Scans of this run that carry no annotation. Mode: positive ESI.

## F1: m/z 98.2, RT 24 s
98.2 (100.0); 89.4 (86.3); 88.8 (20.7)

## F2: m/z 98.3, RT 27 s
98.4 (70.8); 89.4 (100.0)

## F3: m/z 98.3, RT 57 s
98.2 (100.0); 89.4 (75.8); 88.8 (15.7)

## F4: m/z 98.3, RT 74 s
98.2 (100.0); 89.3 (95.8)

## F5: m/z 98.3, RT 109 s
98.3 (100.0); 89.4 (80.4); 88.8 (12.9)

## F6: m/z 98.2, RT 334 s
98.2 (100.0); 90.0 (3.2); 89.4 (64.8); 88.8 (14.8)

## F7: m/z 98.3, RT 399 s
98.2 (100.0); 89.4 (63.3); 88.8 (14.9)

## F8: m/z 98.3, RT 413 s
98.2 (100.0); 89.4 (73.1); 88.8 (10.7)

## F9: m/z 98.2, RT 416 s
98.4 (75.3); 89.4 (100.0); 88.7 (17.5)

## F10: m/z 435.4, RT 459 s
418.5 (5.2); 417.4 (31.3); 337.3 (11.0); 336.3 (100.0); 227.1 (5.3); 226.2 (53.4); 210.1 (12.3); 209.1 (18.2)

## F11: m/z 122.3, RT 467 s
110.7 (17.2); 110.1 (12.0); 101.9 (100.0); 101.3 (8.6); 80.8 (3.5)

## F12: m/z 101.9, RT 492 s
99.1 (10.5); 90.3 (100.0); 81.4 (83.5)

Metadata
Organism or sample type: Celastrus orbiculatus
Mass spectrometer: Thermo LTQ
Data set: 20200424 Celastrace orbiculatus CBNU
Keywords: Dihydroagarofuran
